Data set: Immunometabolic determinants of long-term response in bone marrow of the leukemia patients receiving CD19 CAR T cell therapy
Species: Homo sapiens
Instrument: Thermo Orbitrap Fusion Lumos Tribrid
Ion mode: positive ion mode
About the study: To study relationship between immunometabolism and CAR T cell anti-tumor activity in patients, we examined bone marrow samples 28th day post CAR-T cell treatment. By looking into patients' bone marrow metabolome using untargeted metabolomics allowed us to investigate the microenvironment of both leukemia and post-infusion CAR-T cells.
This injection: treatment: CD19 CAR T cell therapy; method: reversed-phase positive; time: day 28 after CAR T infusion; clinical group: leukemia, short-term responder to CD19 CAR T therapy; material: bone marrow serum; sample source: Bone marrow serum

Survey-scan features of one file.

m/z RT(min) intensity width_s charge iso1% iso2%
332.3313 9.25 1.8e6 2 - - -
514.3948 9.25 1.6e6 7 1 27 -
209.1900 9.25 9.3e5 5 - - -
427.3142 9.25 6.4e5 9 2 51 -
313.2376 9.28 7.6e5 6 - - -
335.2198 9.28 7.5e5 6 - - -
836.5935 9.28 7.5e5 8 - - -
588.4127 9.29 8.8e5 9 2 61 -
610.4268 9.29 8.1e5 7 2 65 -
566.4004 9.30 1.1e6 8 2 57 -
112.0179 9.31 5.5e6 7 - - -
123.0804 9.31 2.3e6 74 - - -
792.5672 9.31 1.4e6 7 1 43 -
383.1678 9.31 5.8e5 4 - - -
256.2271 9.31 5.7e5 4 - - -
470.3687 9.32 1.3e6 5 1 27 -
748.5411 9.33 1.8e6 8 - - -
209.1536 9.33 8.8e5 3 - - -
544.3869 9.34 1.3e6 7 2 64 -
427.1669 9.35 1.7e6 3 1 28 -
285.0945 9.35 1.2e6 6 - - -
399.1484 9.35 6.2e5 2 - - -
704.5155 9.36 2.7e6 7 - - -
227.2008 9.36 1.4e6 3 - - -
522.3746 9.36 1.2e6 7 2 73 -
749.5447 9.36 8.0e5 8 1 36 -
510.3554 9.37 3.2e6 17 1 30 -
312.1599 9.37 6.7e5 2 - - -
115.9640 9.39 2.8e6 6 - - -
705.5192 9.39 8.4e5 7 - - -
660.4892 9.40 2.8e6 7 1 33 8
500.3612 9.40 1.9e6 6 2 53 -
661.4605 9.40 1.0e6 7 2 77 -
683.4735 9.40 7.7e5 9 2 73 -
478.3481 9.41 1.8e6 7 2 50 -
178.2897 9.41 1.3e6 4 - - -
116.9619 9.42 3.0e6 25 - - -
378.2122 9.42 2.9e6 4 1 17 -
337.1047 9.42 1.6e6 3 - - -
149.0597 9.42 1.4e6 2 - - -
617.4344 9.42 1.4e6 9 2 75 -
358.3680 9.42 1.3e6 2 - - -
639.4476 9.42 1.1e6 8 2 70 -
447.8218 9.42 5.9e5 6 2 63 -
456.3350 9.45 1.7e6 7 2 42 -
288.2535 9.45 1.0e6 3 - - -
186.1853 9.45 6.0e5 2 - - -
123.0804 9.46 2.5e6 7 - - -
894.6353 9.46 7.1e5 7 1 58 -
116.9619 9.47 3.3e6 4 - - -
115.9640 9.47 3.1e6 9 - - -
616.4631 9.47 2.3e6 7 1 37 -
116.0526 9.47 1.1e6 65 - - -
373.2739 9.47 6.6e5 2 - - -
165.9828 9.47 5.9e5 104 - - -
573.4083 9.48 2.1e6 7 2 76 -
595.4215 9.48 1.7e6 9 2 75 -
434.3220 9.48 1.3e6 7 2 49 -
531.2729 9.48 1.1e6 2 - - -
712.4944 9.48 1.0e6 7 - - -
491.2448 9.48 9.5e5 2 - - -
339.2685 9.48 9.2e5 2 - - -
532.2734 9.48 8.1e5 2 - - -
490.2464 9.48 7.6e5 2 - - -
375.2893 9.48 7.3e5 3 - - -
734.5070 9.48 7.2e5 7 - - -
466.4254 9.49 3.6e6 2 1 31 -
850.6090 9.49 1.6e6 7 1 37 -
640.4784 9.50 3.7e6 3 1 36 -
572.4369 9.50 2.3e6 6 1 35 -
380.2561 9.51 2.7e6 3 1 25 -
264.2686 9.51 1.1e6 3 - - -
735.0098 9.51 6.2e5 9 - - -
690.4808 9.52 1.7e6 6 2 56 -
551.3954 9.53 2.6e6 8 2 58 -
500.2774 9.53 2.4e6 3 - - -
611.2863 9.53 1.9e6 2 - - -
540.4259 9.53 1.2e6 2 - - -
596.4523 9.53 1.1e6 2 - - -
712.9965 9.53 7.5e5 9 2 61 -
542.8820 9.53 6.7e5 7 - - -
520.8687 9.53 6.3e5 7 2 97 -
178.2892 9.54 1.5e6 2 - - -
476.2781 9.54 1.2e6 3 1 28 -
529.3821 9.56 3.0e6 7 2 64 -
123.0804 9.56 2.5e6 3 - - -
353.2686 9.56 9.2e5 3 - - -
241.1984 9.57 5.4e6 56 - - -
762.5569 9.57 2.9e6 7 1 47 12
507.3688 9.57 2.9e6 7 1 24 -
646.4552 9.57 2.4e6 7 2 69 -
668.4687 9.57 1.8e6 8 2 72 -
200.2009 9.57 1.1e6 3 - - -
112.5196 9.57 8.7e5 13 - - -
498.8558 9.57 7.1e5 8 2 55 -
115.9640 9.58 3.0e6 3 - - -
528.4106 9.58 1.6e6 5 1 28 -
223.0638 9.58 1.1e6 3 - - -
297.0827 9.58 6.8e5 3 - - -
764.0301 9.59 6.3e5 9 - - -
507.8706 9.60 1.5e6 7 2 46 -
178.2872 9.60 1.3e6 3 - - -
625.4457 9.60 8.6e5 7 - - -
416.3163 9.60 7.8e5 2 - - -
312.3628 9.61 8.0e5 2 - - -
242.2017 9.61 7.9e5 46 - - -
101.0115 9.61 5.9e5 4 - - -
428.3735 9.62 4.6e6 2 - - -
485.3558 9.62 2.8e6 9 2 49 -
718.5311 9.62 2.7e6 8 1 43 14
490.2799 9.62 1.3e6 3 - - -
741.5161 9.62 1.1e6 9 - - -
624.4424 9.62 2.4e6 8 2 69 -
482.3605 9.62 2.2e6 17 1 30 -
113.9636 9.62 1.8e6 93 - - -
763.5273 9.62 8.4e5 6 - - -
116.9619 9.63 3.7e6 3 - - -
476.8425 9.63 7.7e5 8 - - -
952.6771 9.63 5.8e5 8 1 57 -
602.4293 9.64 3.4e6 7 2 55 -
719.5022 9.64 1.8e6 7 2 75 -
468.3082 9.64 1.2e6 4 - - -
325.2010 9.64 1.0e6 3 - - -
742.0174 9.64 9.3e5 7 2 46 -
593.9163 9.64 7.3e5 6 2 66 -
454.8295 9.64 7.1e5 8 - - -
295.2271 9.64 6.4e5 17 - - -
463.3429 9.65 2.3e6 7 2 48 -
147.0804 9.66 1.9e6 3 - - -
178.2896 9.66 1.7e6 4 - - -
223.1330 9.66 1.4e6 3 - - -
265.1434 9.66 1.1e6 3 - - -
755.5119 9.66 8.6e5 3 1 24 -
116.9619 9.67 4.1e6 3 - - -
580.4161 9.67 3.6e6 7 2 63 -
674.5047 9.67 2.9e6 6 1 34 8
697.4894 9.67 2.4e6 7 2 68 -
908.6507 9.67 1.2e6 7 1 56 -
484.3845 9.67 7.7e5 6 - - -
454.3892 9.67 7.7e5 2 - - -
571.9029 9.67 7.2e5 5 2 72 -
349.1353 9.67 6.9e5 3 - - -
311.1265 9.67 6.1e5 2 - - -
115.9640 9.68 3.5e6 7 - - -
123.0804 9.68 2.6e6 7 - - -
112.5195 9.68 8.7e5 8 - - -
141.9586 9.68 8.0e5 61 - - -
558.4028 9.69 3.4e6 8 2 62 -
864.6247 9.69 1.8e6 8 1 42 -
452.2774 9.69 1.6e6 3 1 27 -
154.9902 9.69 8.6e5 112 - - -
563.7284 9.69 6.8e5 6 3 77 -
144.9568 9.70 2.9e6 26 - - -
675.4761 9.70 2.5e6 8 - - -
113.0167 9.70 1.5e6 27 - - -
432.8167 9.70 7.3e5 7 2 56 -
110.0200 9.71 9.9e5 50 - - -
549.0535 9.71 8.4e5 3 3 70 -
534.3782 9.71 7.4e5 4 - - -
549.8898 9.71 7.3e5 7 2 69 -
123.0803 9.72 2.5e6 3 - - -
441.3298 9.72 1.2e6 8 2 50 -
385.2738 9.72 6.6e5 2 - - -
327.0780 9.73 9.2e5 2 - - -
644.9500 9.73 5.6e5 6 - - -
630.4787 9.74 2.0e6 7 1 36 -
178.2877 9.74 1.7e6 4 - - -
327.2145 9.74 1.4e6 3 - - -
537.3931 9.74 8.0e5 8 - - -
534.7124 9.74 5.8e5 8 - - -
116.9619 9.74 4.6e6 4 - - -
199.1693 9.74 3.9e6 3 - - -
366.2849 9.74 2.0e6 3 - - -
675.9779 9.74 1.8e6 8 2 42 -
371.2404 9.74 1.5e6 3 - - -
349.2584 9.74 1.2e6 2 - - -
527.8766 9.74 1.0e6 5 2 56 -
792.5505 9.74 7.2e5 9 2 66 -
394.3164 9.74 6.0e5 2 - - -
653.4633 9.75 3.3e6 7 2 71 -
490.2802 9.76 1.3e6 4 - - -
361.2738 9.76 9.4e5 3 - - -
764.5232 9.76 6.3e5 31 - - -
536.3900 9.77 4.4e6 7 2 55 -
631.4501 9.77 4.1e6 7 2 66 -
514.3767 9.77 4.0e6 7 2 51 -
820.5987 9.77 2.8e6 7 1 44 11
337.2739 9.77 1.6e6 3 - - -
505.8634 9.77 9.5e5 7 2 59 -
770.5356 9.77 9.1e5 7 2 110 -
342.3002 9.77 6.8e5 3 - - -
1010.7186 9.77 6.1e5 5 - - -
123.0804 9.78 3.1e6 4 - - -
431.3158 9.78 3.0e6 3 1 28 -
297.2427 9.78 1.8e6 3 - - -
285.0945 9.78 1.6e6 5 - - -
748.5232 9.78 1.6e6 7 2 70 -
279.2319 9.78 1.2e6 4 - - -
583.0760 9.78 7.7e5 3 3 80 -
519.7027 9.78 6.8e5 3 3 72 -
292.1095 9.79 1.7e6 2 2 50 -
586.4526 9.79 1.5e6 6 1 35 -
291.6102 9.79 1.4e6 2 - - -
583.2109 9.79 1.0e6 2 - - -
112.5195 9.79 1.0e6 10 - - -
548.2746 9.79 9.1e5 2 1 37 -
385.2737 9.79 9.1e5 2 - - -
582.2126 9.79 7.3e5 2 - - -
182.9853 9.79 6.8e5 75 - - -
101.0115 9.79 6.5e5 5 - - -
283.6303 9.79 6.0e5 3 - - -
178.2890 9.80 1.8e6 2 - - -
113.0166 9.80 1.7e6 7 - - -
223.9886 9.80 7.1e5 96 - - -
116.9619 9.81 4.6e6 5 - - -
200.2009 9.81 3.3e6 3 - - -
726.5103 9.81 1.9e6 8 2 92 -
600.9240 9.81 8.3e5 6 - - -
819.3540 9.81 6.7e5 3 - - -
776.5727 9.82 2.9e6 7 1 41 -
966.6927 9.82 7.3e5 9 1 56 -
283.1311 9.82 5.7e5 3 - - -
609.4369 9.83 3.6e6 8 2 64 -
492.3638 9.83 3.0e6 7 2 56 -
553.7248 9.83 6.3e5 10 3 92 -
568.3997 9.83 5.7e5 8 3 120 -
704.4966 9.84 2.2e6 9 2 95 -
101.5087 9.84 1.7e6 27 - - -
749.5267 9.84 6.9e5 7 - - -
280.1093 9.85 3.0e6 3 2 40 -
279.6099 9.85 2.7e6 3 - - -
123.0804 9.85 2.7e6 3 - - -
361.2738 9.85 1.8e6 3 - - -
524.2746 9.85 1.4e6 3 - - -
559.2114 9.85 1.3e6 3 - - -
484.2829 9.85 8.6e5 2 - - -
588.4269 9.85 8.2e5 6 - - -
669.2828 9.85 5.9e5 2 - - -
558.2124 9.86 1.5e6 2 - - -
239.1643 9.86 1.2e6 2 - - -
267.1720 9.86 1.0e6 2 - - -
483.8503 9.86 8.9e5 8 2 63 -
578.9105 9.86 7.8e5 5 2 74 -
512.3344 9.87 4.4e6 3 1 30 8
204.1383 9.87 3.8e6 2 - - -
235.1695 9.87 3.0e6 3 - - -
113.0166 9.87 1.9e6 8 - - -
178.2864 9.87 1.5e6 2 - - -
283.0789 9.87 1.1e6 3 - - -
116.9619 9.88 5.2e6 4 - - -
587.4240 9.88 3.9e6 7 2 52 -
682.4840 9.88 3.0e6 8 2 75 -
732.5467 9.88 2.6e6 7 1 35 -
508.3760 9.88 2.4e6 16 1 37 -
470.3504 9.88 2.0e6 8 2 49 -
922.6663 9.88 1.4e6 6 1 41 -
178.2907 9.88 1.3e6 4 - - -
249.1850 9.88 1.1e6 2 - - -
395.2773 9.88 9.2e5 3 - - -
542.4262 9.88 8.2e5 5 - - -
799.5579 9.88 6.9e5 5 2 86 -
562.2979 9.88 6.8e5 4 - - -
539.0498 9.88 6.4e5 6 3 98 -
461.8375 9.88 6.0e5 9 2 85 -
337.2738 9.89 4.1e6 2 1 17 -
565.4108 9.89 3.8e6 7 2 64 -
267.6099 9.89 3.1e6 3 - - -
268.1091 9.89 2.8e6 2 2 44 -
500.2748 9.89 1.8e6 2 - - -
534.2125 9.89 1.6e6 2 - - -
535.2113 9.89 1.6e6 2 1 56 -
460.2829 9.89 1.5e6 2 - - -
473.1598 9.89 8.4e5 2 - - -
556.8974 9.89 8.2e5 9 2 79 -
474.1589 9.89 6.5e5 2 - - -
263.2370 9.89 5.7e5 3 - - -
777.5433 9.91 7.9e5 7 2 82 -
587.7483 9.91 6.5e5 8 - - -
115.9640 9.92 4.3e6 13 - - -
660.4709 9.92 3.0e6 8 2 59 -
101.0115 9.92 9.2e5 8 - - -
474.3061 9.92 6.5e5 6 - - -
524.7089 9.92 5.7e5 6 - - -
123.0804 9.93 2.8e6 5 - - -
178.2873 9.93 2.1e6 2 - - -
688.5204 9.93 1.9e6 6 1 32 -
878.6403 9.93 1.6e6 7 1 44 -
158.9860 9.93 1.2e6 74 - - -
448.3375 9.93 1.1e6 6 2 45 -
163.0753 9.94 6.5e5 5 - - -
418.2440 9.94 5.7e5 28 - - -
638.4581 9.95 3.3e6 8 2 69 -
534.8844 9.95 1.0e6 6 2 48 -
629.9448 9.95 5.7e5 6 2 86 -
543.3977 9.96 3.1e6 8 2 64 -
755.5345 9.96 1.5e6 11 2 69 -
522.3878 9.96 6.9e5 7 - - -
115.9640 9.97 4.0e6 3 - - -
416.2645 9.97 2.6e6 3 1 16 -
733.5178 9.97 1.6e6 8 2 81 -
444.2958 9.97 9.5e5 4 - - -
399.2377 9.97 9.3e5 3 - - -
214.2165 9.97 8.0e5 2 - - -
207.1010 9.97 7.9e5 4 - - -
421.2200 9.97 6.7e5 3 - - -
513.3721 9.97 5.9e5 7 - - -
123.0804 9.98 2.8e6 4 - - -
834.6140 9.98 2.1e6 7 1 48 -
101.0115 9.98 9.6e5 7 - - -
113.0166 9.99 1.8e6 4 - - -
402.2640 9.99 7.8e5 3 - - -
573.4062 9.99 6.1e5 6 - - -
607.9319 9.99 6.0e5 9 - - -
521.3844 10.00 3.2e6 7 2 47 -
357.3000 10.00 2.9e6 2 1 18 -
178.2880 10.00 2.0e6 3 - - -
339.2894 10.00 1.7e6 3 - - -
276.1248 10.00 1.5e6 5 2 41 -
397.2926 10.00 1.4e6 2 - - -
265.2526 10.00 1.1e6 2 - - -
512.8711 10.00 7.1e5 7 - - -
516.3063 10.00 6.7e5 5 - - -
616.4448 10.01 3.6e6 6 2 63 -
275.6256 10.01 1.4e6 6 - - -
281.2475 10.01 8.9e5 4 - - -
734.5208 10.01 7.7e5 7 - - -
595.4353 10.01 7.0e5 8 - - -
618.9224 10.01 6.1e5 6 - - -
123.0804 10.03 2.7e6 4 - - -
499.3717 10.03 2.2e6 7 - - -
101.5087 10.03 2.1e6 12 - - -
711.5050 10.03 1.9e6 9 2 91 -
807.0666 10.03 6.7e5 5 - - -
558.7315 10.03 5.9e5 5 - - -
512.2852 10.04 2.3e6 3 - - -
644.4945 10.04 1.1e6 6 - - -
617.4477 10.04 7.3e5 9 2 41 -
101.0099 10.04 7.2e5 7 - - -
585.9187 10.04 6.9e5 6 - - -
980.7081 10.04 6.3e5 6 - - -
484.2541 10.05 5.4e6 3 1 30 -
395.2063 10.05 2.8e6 3 1 17 -
156.9906 10.05 2.5e6 86 - - -
312.6337 10.05 1.7e6 3 - - -
675.5433 10.05 1.6e6 109 - - -
489.2095 10.05 1.5e6 3 1 20 -
625.2583 10.05 6.7e5 3 - - -
399.2507 10.06 4.3e6 3 1 20 -
454.2932 10.06 9.2e5 2 - - -
178.2880 10.06 3.1e6 2 - - -
594.4319 10.06 3.0e6 7 2 68 -
151.0965 10.06 2.9e6 3 - - -
396.3320 10.06 2.6e6 2 1 21 -
689.4917 10.06 2.3e6 7 2 85 -
247.2268 10.06 1.6e6 2 - - -
194.6033 10.06 1.6e6 2 - - -
195.1226 10.06 1.5e6 11 - - -
499.8733 10.06 1.2e6 8 2 49 -
329.2091 10.06 1.1e6 2 - - -
379.3055 10.06 9.9e5 2 - - -
269.2092 10.06 7.3e5 3 - - -
573.4218 10.06 6.4e5 11 - - -
543.7215 10.06 6.4e5 8 - - -
420.7484 10.06 5.9e5 3 - - -
401.2877 10.06 5.8e5 3 - - -
195.1021 10.07 1.6e6 3 - - -
790.5878 10.07 1.5e6 7 1 45 -
529.0459 10.07 7.4e5 6 - - -
563.9053 10.07 6.8e5 7 - - -
355.2844 10.08 3.9e6 3 1 18 -
395.2771 10.08 1.7e6 2 - - -
122.0964 10.08 1.7e6 72 - - -
572.4186 10.09 3.3e6 7 - - -
477.3583 10.09 1.5e6 6 2 62 -
362.1573 10.09 1.4e6 3 - - -
575.2559 10.09 1.1e6 3 - - -
763.0403 10.09 1.1e6 7 - - -
785.0533 10.09 7.7e5 7 - - -
253.1047 10.09 7.1e5 4 - - -
380.1678 10.10 1.7e6 3 - - -
350.1575 10.10 1.6e6 3 - - -
363.2892 10.10 5.9e5 3 - - -
178.2881 10.11 2.8e6 2 - - -
667.4788 10.11 2.0e6 9 2 78 -
101.0115 10.11 8.8e5 6 - - -
269.2479 10.11 7.6e5 4 - - -
115.9640 10.12 4.2e6 5 - - -
101.5087 10.12 2.2e6 5 - - -
936.6821 10.12 7.8e5 7 1 74 -
429.3730 10.12 5.9e5 14 - - -
572.9204 10.13 1.8e6 7 - - -
746.5625 10.13 1.4e6 7 1 40 -
368.4250 10.13 1.2e6 2 - - -
776.2322 10.13 9.6e5 22 1 74 74
123.0804 10.14 2.6e6 5 - - -
550.4056 10.14 2.4e6 7 1 23 -
149.0233 10.14 1.9e6 4 - - -
279.1590 10.14 1.8e6 3 1 17 -
754.5376 10.14 1.5e6 60 - - -
352.5943 10.14 1.1e6 5 2 60 -
